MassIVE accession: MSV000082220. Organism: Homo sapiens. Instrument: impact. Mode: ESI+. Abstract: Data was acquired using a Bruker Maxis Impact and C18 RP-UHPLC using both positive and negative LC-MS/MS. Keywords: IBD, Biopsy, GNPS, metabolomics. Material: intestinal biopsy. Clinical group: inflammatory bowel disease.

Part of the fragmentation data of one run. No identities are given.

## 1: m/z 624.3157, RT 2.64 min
S, above 30% of base peak: 622.0272
M, 10-30%: 540.0043
W, below 10%: 477.9877

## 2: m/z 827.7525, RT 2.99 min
S, above 30% of base peak: 129.1011
M, 10-30%: 84.0815, 102.0558, 185.0909, 213.0842, 226.1171, 240.1320, 244.1279, 544.2086
W, below 10%: 101.0689, 106.0493, 130.1069, 159.0731, 183.1505, 187.1404, 195.1124, 201.0850, 217.0814, 227.0644, 230.1152, 240.0948, 243.1351, 258.1061, 258.1413, 313.1853, 344.1229, 355.1605, 415.1593, 585.2615, 619.3184, 628.3679, 656.3641, 662.6581, 774.3981, 778.3824, 787.3230

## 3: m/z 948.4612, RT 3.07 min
S, above 30% of base peak: 227.0636, 316.1128, 387.1504
M, 10-30%: 245.0755, 288.1216, 301.1508, 317.1144, 388.1518, 486.2158, 948.4651
W, below 10%: 84.0812, 102.0539, 129.1028, 133.0599, 187.0708, 189.0860, 215.1035, 258.1091, 286.1049, 286.1403, 298.1000, 341.1411, 357.1837, 369.1473, 622.0307, 700.3274, 814.3911, 943.4091

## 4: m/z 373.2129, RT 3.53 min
S, above 30% of base peak: 89.0597, 133.0848, 177.1090, 297.9916
M, 10-30%: 58.9627, 156.9975, 247.9326, 254.9286, 313.9452, 331.9484

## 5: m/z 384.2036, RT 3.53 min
S, above 30% of base peak: 384.2034
M, 10-30%: 381.6956
W, below 10%: 89.0579, 133.0867, 144.0771, 163.0268, 207.0540, 218.0957, 233.0688, 240.1081, 251.0813, 359.1852, 382.1967

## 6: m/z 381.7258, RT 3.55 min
S, above 30% of base peak: 89.0569, 133.0857, 144.0761, 161.0656, 177.1112, 181.0314, 196.0834, 207.0531, 218.0955, 233.0688, 240.1095, 251.0749, 277.0958, 359.1822, 365.1553

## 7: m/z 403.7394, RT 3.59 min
S, above 30% of base peak: 89.0594, 133.0843, 161.0636, 196.0824, 207.0547, 218.0959, 240.1080, 251.0807, 277.0955, 359.1831, 381.1927, 381.6930
M, 10-30%: 144.0730, 163.0243, 174.0713, 177.1106, 183.0780, 189.0422, 205.0928, 233.0719, 262.1188, 271.1316, 284.1377, 303.1129, 321.1217, 337.1649, 365.1453, 382.1985

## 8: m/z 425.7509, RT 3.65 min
S, above 30% of base peak: 89.0613, 133.0857, 144.0768, 174.0755, 177.1099, 196.0860, 207.0529, 218.0990, 233.0700, 240.1107, 251.0823, 277.0954, 321.1219, 403.2091
M, 10-30%: 183.0744, 189.0426, 221.1370, 225.0649, 227.1011, 262.1283, 285.0679, 287.1423, 303.1141, 403.7114, 409.1685

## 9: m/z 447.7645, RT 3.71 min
S, above 30% of base peak: 89.0614, 133.0844, 177.1114, 218.0984, 233.0701, 240.1093, 251.0818, 277.0943, 425.2203, 425.7277
M, 10-30%: 144.0761, 174.0723, 196.0893, 207.0627, 262.1244

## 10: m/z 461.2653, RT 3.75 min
S, above 30% of base peak: 89.0597, 133.0844, 144.0767, 177.1124
M, 10-30%: 102.0674, 124.0796
W, below 10%: 73.0294, 80.0552, 87.0439, 90.0615, 111.0774, 131.0707, 134.0905, 166.0872, 178.1169, 188.1035, 199.0925, 221.1365, 243.1199, 287.1482, 305.1636, 331.1653, 347.1683, 391.1917, 437.2339

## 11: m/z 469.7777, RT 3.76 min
S, above 30% of base peak: 133.0850, 177.1112, 207.0538, 251.0813, 277.0960, 447.2339
M, 10-30%: 89.0602, 144.0770, 196.0883, 218.0985, 221.1375, 233.0674

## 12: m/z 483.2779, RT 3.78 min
S, above 30% of base peak: 89.0598, 133.0847, 177.1119
M, 10-30%: 124.0822, 134.0880, 144.0775, 166.0898
W, below 10%: 80.0548, 102.0667, 131.0670, 146.0939, 155.0999, 175.0965, 178.1148, 221.1333, 261.1249, 375.1976, 419.2208, 437.2292, 463.2450

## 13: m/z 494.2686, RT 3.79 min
S, above 30% of base peak: 494.2686
M, 10-30%: 491.2611
W, below 10%: 89.0602, 133.0847, 144.0771, 163.0289, 166.0893, 177.1124, 221.1384, 240.1123, 251.0770, 262.1233, 277.0982, 469.2521, 469.7477, 491.7610, 492.2615

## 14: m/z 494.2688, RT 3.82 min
S, above 30% of base peak: 494.2666
M, 10-30%: 89.0595, 133.0841, 491.2592
W, below 10%: 80.0567, 102.0684, 124.0799, 129.1040, 134.0870, 177.1127, 221.1355, 491.7650, 492.2612

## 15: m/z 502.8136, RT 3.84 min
S, above 30% of base peak: 89.0600, 133.0847, 177.1112
M, 10-30%: 144.0768
W, below 10%: 87.0434, 102.0677, 124.0799, 146.0933, 178.1146, 188.1044, 221.1396, 331.1731, 419.2268, 479.2528

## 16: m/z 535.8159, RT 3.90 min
S, above 30% of base peak: 89.0602, 133.0851, 177.1122
M, 10-30%: 80.0549, 102.0675, 124.0804
W, below 10%: 87.0456, 144.0760, 155.0975, 166.0902, 196.0845, 221.1379, 277.0931, 481.2583

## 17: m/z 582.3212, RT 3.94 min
S, above 30% of base peak: 582.3209
W, below 10%: 89.0590, 133.0849, 144.0763, 166.0888, 177.1114, 188.1026, 221.1397, 579.3123, 579.8126, 580.3171

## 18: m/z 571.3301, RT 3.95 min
S, above 30% of base peak: 89.0595, 133.0848, 144.0764, 177.1118
M, 10-30%: 166.0890, 221.1386
W, below 10%: 80.0537, 87.0441, 102.0672, 124.0801, 131.0685, 134.0892, 155.0970, 188.1030, 265.1620, 283.1746, 523.2724

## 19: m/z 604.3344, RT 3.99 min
S, above 30% of base peak: 604.3334
W, below 10%: 89.0598, 133.0848, 144.0769, 166.0899, 177.1106, 188.1017, 221.1368, 601.3245, 601.8273, 602.3257, 602.8305

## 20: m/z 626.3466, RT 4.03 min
S, above 30% of base peak: 623.0288, 626.3471
M, 10-30%: 624.0316
W, below 10%: 89.0598, 133.0853, 144.0748, 166.0901, 177.1132, 541.0070, 622.0251, 623.3372, 623.8380

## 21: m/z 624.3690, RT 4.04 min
S, above 30% of base peak: 622.0264
M, 10-30%: 540.0044
W, below 10%: 477.9872

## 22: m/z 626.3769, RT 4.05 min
S, above 30% of base peak: 623.0302
M, 10-30%: 89.0595, 133.0851, 541.0060, 624.0309
W, below 10%: 102.0675, 124.0800, 146.0929, 155.0986, 177.1107, 559.0168

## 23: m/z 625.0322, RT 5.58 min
S, above 30% of base peak: 622.0271
M, 10-30%: 540.0051, 623.0301
W, below 10%: 477.9879, 558.0153

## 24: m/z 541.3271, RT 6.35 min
S, above 30% of base peak: 104.1070, 485.2616
M, 10-30%: 146.9807, 339.2874, 486.2657
W, below 10%: 184.0718, 475.2062, 504.3451, 541.3278

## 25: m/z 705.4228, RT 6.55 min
S, above 30% of base peak: 705.4186
W, below 10%: 89.0593, 102.0664, 133.0854, 144.0752, 146.0940, 188.1036, 291.2308, 644.0038, 702.4103

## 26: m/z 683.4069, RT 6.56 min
S, above 30% of base peak: 683.4075
M, 10-30%: 133.0846
W, below 10%: 89.0596, 144.0731, 146.0916, 166.0883, 177.1146, 291.2260, 680.3990, 680.8961

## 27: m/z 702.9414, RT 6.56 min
S, above 30% of base peak: 133.0807, 166.0910, 177.1129, 247.2061, 644.0114

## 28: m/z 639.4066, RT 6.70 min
S, above 30% of base peak: 639.4054
M, 10-30%: 89.0586
W, below 10%: 133.0819, 177.1124

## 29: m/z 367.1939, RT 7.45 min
S, above 30% of base peak: 367.1943
W, below 10%: 98.9751, 105.0032, 141.0208, 155.0392, 189.0447, 197.0479, 215.0569, 227.0552, 237.0793, 241.0739, 249.0776, 255.0865, 267.0861, 277.1091

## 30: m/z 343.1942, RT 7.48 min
S, above 30% of base peak: 343.1933
W, below 10%: 123.0112, 165.0225, 184.0373, 189.0423, 201.0439, 202.0484, 203.0592, 211.0617, 227.0603, 229.0747, 241.0734, 263.0955, 265.1093, 281.1037

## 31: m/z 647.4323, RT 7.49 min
S, above 30% of base peak: 343.1934, 361.2041
M, 10-30%: 344.1973
W, below 10%: 362.2072

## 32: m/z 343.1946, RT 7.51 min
S, above 30% of base peak: 343.1927
M, 10-30%: 337.2066
W, below 10%: 71.9523, 183.0273, 201.0425, 229.0742, 241.0733, 321.2261, 322.2241

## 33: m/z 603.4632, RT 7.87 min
S, above 30% of base peak: 339.2200, 357.2296
M, 10-30%: 321.2099, 340.2239
W, below 10%: 358.2321

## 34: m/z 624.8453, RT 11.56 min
S, above 30% of base peak: 622.0262
M, 10-30%: 540.0041, 623.0294
W, below 10%: 216.9202, 226.9508, 477.9863

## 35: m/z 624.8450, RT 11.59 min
S, above 30% of base peak: 622.0259
M, 10-30%: 540.0034, 623.0284
W, below 10%: 477.9876, 558.0121

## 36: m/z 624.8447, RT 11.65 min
S, above 30% of base peak: 622.0275
M, 10-30%: 540.0042, 623.0312
W, below 10%: 216.9217, 226.9509, 477.9871

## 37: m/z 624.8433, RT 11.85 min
S, above 30% of base peak: 622.0270
M, 10-30%: 540.0045, 623.0276
W, below 10%: 158.9628, 216.9207, 226.9498, 393.9688, 477.9912

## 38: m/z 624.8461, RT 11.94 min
S, above 30% of base peak: 622.0270
M, 10-30%: 540.0060, 623.0294
W, below 10%: 158.9638, 226.9508, 477.9825
